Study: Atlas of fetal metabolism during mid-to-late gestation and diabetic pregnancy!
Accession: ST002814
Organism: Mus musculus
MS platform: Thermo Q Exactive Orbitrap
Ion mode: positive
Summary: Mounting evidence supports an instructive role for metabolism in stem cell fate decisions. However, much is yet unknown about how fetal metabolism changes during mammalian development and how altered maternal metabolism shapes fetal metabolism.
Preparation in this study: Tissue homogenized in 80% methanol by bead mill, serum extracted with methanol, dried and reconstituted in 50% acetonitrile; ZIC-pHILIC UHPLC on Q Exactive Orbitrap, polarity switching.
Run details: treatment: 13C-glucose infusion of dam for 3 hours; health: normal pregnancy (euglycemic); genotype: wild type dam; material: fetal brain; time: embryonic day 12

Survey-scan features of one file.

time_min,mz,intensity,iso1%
22.89,216.1586,8.0e3,-
22.95,400.2422,2.1e5,21
22.95,238.1790,1.3e5,15
22.95,383.2157,1.0e5,20
22.95,250.1790,9.7e4,16
22.95,117.0697,9.4e4,12
22.95,158.1533,7.5e4,-
22.95,212.1298,6.0e4,-
22.95,330.1682,5.1e4,-
22.95,200.1637,5.0e4,-
22.95,405.1976,5.0e4,20
22.95,172.1688,4.3e4,-
22.95,186.1846,4.1e4,-
22.95,214.1791,4.1e4,-
22.95,434.8799,3.7e4,-
22.95,406.2204,3.6e4,-
22.95,300.2881,3.2e4,-
22.95,381.2954,3.0e4,-
22.95,256.2257,2.8e4,-
22.95,231.1154,2.7e4,-
22.95,353.2051,2.6e4,-
22.95,224.2000,2.5e4,-
22.95,680.4768,2.5e4,48
22.95,330.2157,2.4e4,-
22.95,267.2052,2.3e4,-
22.95,251.1743,2.3e4,-
22.95,198.1846,2.3e4,-
22.95,336.3241,2.2e4,-
22.95,219.0979,2.0e4,-
22.95,375.9353,2.0e4,-
22.95,194.1531,2.0e4,-
22.95,212.1108,1.9e4,-
22.95,177.1266,1.8e4,-
22.95,286.2729,1.7e4,-
22.95,226.1788,1.5e4,-
22.95,163.0746,1.5e4,-
22.95,327.0765,1.5e4,-
22.95,91.0538,1.4e4,-
22.95,213.1842,1.4e4,-
22.95,270.2780,1.3e4,-
22.95,225.1839,1.3e4,-
22.95,257.2208,1.3e4,-
22.95,208.1688,1.2e4,-
22.95,91.0544,1.1e4,-
22.95,452.8791,1.1e4,-
22.95,421.1715,1.1e4,-
22.95,223.1680,1.1e4,-
22.95,388.2095,1.0e4,-
22.95,237.1841,9.6e3,-
22.95,408.3666,9.6e3,-
22.95,331.1999,9.5e3,-
22.95,221.0163,9.3e3,-
22.95,179.1059,9.1e3,-
22.95,201.1476,7.1e3,-
23.01,237.1950,2.4e5,14
23.01,338.3399,2.2e5,23
23.01,249.1949,1.4e5,13
23.01,256.2622,1.3e5,19
23.01,236.0726,1.0e5,-
23.01,200.2002,5.7e4,-
23.01,220.1685,4.6e4,-
23.01,181.1327,4.5e4,-
23.01,210.1846,4.3e4,-
23.01,190.9565,3.3e4,-
23.01,214.2156,2.8e4,-
23.01,242.2466,2.6e4,-
23.01,284.2933,2.4e4,-
23.01,355.3663,2.3e4,-
23.01,241.0846,2.2e4,-
23.01,225.1949,2.2e4,-
23.01,144.1377,1.7e4,-
23.01,165.1016,1.7e4,-
23.01,226.1215,1.7e4,-
23.01,230.1165,1.6e4,-
23.01,174.1482,1.5e4,-
23.01,284.1953,1.4e4,-
23.01,253.1897,1.4e4,-
23.01,156.1377,1.4e4,-
23.01,182.1168,1.4e4,-
23.01,223.1794,1.4e4,-
23.01,170.1533,1.3e4,-
23.01,168.1377,1.2e4,-
23.01,212.1201,1.2e4,-
23.01,209.0596,1.2e4,-
23.01,154.1220,1.1e4,-
23.01,164.9699,1.0e4,-
23.01,212.0529,9.4e3,-
23.01,119.0853,9.3e3,-
23.01,166.1220,9.2e3,-
23.01,229.1790,9.0e3,-
23.06,169.1329,7.5e4,-
23.06,188.9569,3.6e4,-
23.06,151.0860,3.4e4,-
23.06,236.1999,2.8e4,-
23.06,219.0464,2.7e4,-
23.06,180.1011,2.5e4,-
23.06,250.9867,1.8e4,-
23.06,433.3547,1.6e4,-
23.06,162.0907,1.5e4,-
23.06,400.8852,1.3e4,-
23.06,396.9137,1.3e4,-
23.06,164.1063,1.0e4,-
23.11,220.1321,1.1e5,15
23.11,202.1219,9.0e4,-
23.11,195.1848,2.0e4,-
23.11,181.1691,1.9e4,-
23.11,219.1481,9.6e3,-
23.11,147.0758,9.5e3,-
23.11,250.1903,8.7e3,-
23.11,204.1375,6.7e3,-
23.11,230.9155,6.6e3,-
23.17,246.2415,2.3e5,15
23.17,158.0958,3.6e4,-
23.17,226.1582,2.1e4,-
23.17,195.1123,1.3e4,-
23.17,313.3196,1.1e4,-
23.17,139.1224,8.8e3,-
23.17,285.2885,7.1e3,-
23.23,218.2104,7.1e4,14
23.23,122.0597,4.9e4,-
23.23,144.0802,2.1e4,-
23.23,130.0647,6.9e3,-
23.29,184.1688,1.9e4,-
23.29,138.0656,1.8e4,-
23.29,198.0544,9.4e3,-
23.29,614.5685,9.1e3,-
23.29,111.1167,4.7e3,-
23.35,212.0641,1.1e4,-
23.35,147.0547,6.9e3,-
23.35,642.5996,4.9e3,-
23.35,85.0511,4.5e3,-
23.47,169.0012,1.3e4,-
23.47,298.3452,6.4e3,-
23.53,208.9337,1.4e4,-
23.53,198.0073,5.6e3,-
23.53,210.9293,5.3e3,-
23.59,214.9826,1.6e4,-
23.59,270.3139,8.6e3,-
23.59,151.0318,7.1e3,-
23.59,171.1194,5.7e3,-
23.59,170.9966,4.7e3,-
23.59,258.2778,4.1e3,-
23.65,178.9854,4.5e4,-
23.71,214.2518,1.9e4,-
23.71,186.9517,1.3e4,-
23.71,391.9585,8.4e3,-
23.71,188.9473,5.6e3,-
23.71,296.2566,4.3e3,-
23.71,295.9711,4.1e3,-
23.77,242.2828,2.3e4,18
23.77,180.9808,1.7e4,-
23.77,212.0237,5.7e3,-
23.83,200.9673,2.4e4,-
23.83,212.1147,1.1e4,-
23.83,202.9627,9.5e3,-
23.83,171.1718,5.2e3,-
23.83,183.0167,4.4e3,-
23.83,138.0543,3.6e3,-
23.89,193.0011,9.3e4,6
23.89,216.9783,6.9e3,-
23.89,196.9942,5.5e3,-
23.89,239.1275,5.1e3,-
23.95,210.0275,1.3e4,-
23.95,207.0167,1.2e4,-
23.95,89.0711,3.6e3,-
24.01,209.0119,5.5e3,-
24.07,196.0120,1.3e4,-
24.07,181.9963,8.8e3,-
24.07,181.0136,4.8e3,-
24.07,322.0348,4.6e3,-
24.07,199.0959,3.7e3,-
24.07,188.1638,3.3e3,-
24.13,244.2621,5.1e3,-
24.13,245.2095,4.2e3,-
24.13,139.9873,3.8e3,-
24.19,366.0719,4.5e3,-
24.37,280.1528,3.9e3,-
24.37,294.1317,3.9e3,-
24.43,164.1064,3.8e3,-
24.49,536.1625,5.4e3,-
24.49,177.0850,4.9e3,-
24.49,238.1984,3.8e3,-
24.55,194.1530,1.1e4,-
24.55,230.1295,5.0e3,-
24.55,452.3922,4.2e3,-
24.55,230.2101,4.0e3,-
24.55,333.1874,3.7e3,-
24.67,212.0103,1.3e4,-
24.67,371.3135,4.6e3,-
24.67,237.1844,3.8e3,-
24.67,306.2983,3.4e3,-
24.73,323.1680,4.4e3,-
24.73,110.0600,3.9e3,-
24.85,171.1035,5.4e3,-
24.85,170.0806,3.9e3,-
24.91,171.1196,8.3e3,-
24.97,258.2777,6.0e3,-
24.97,331.1717,5.2e3,-
24.97,211.0958,4.8e3,-
24.97,245.2096,4.5e3,-
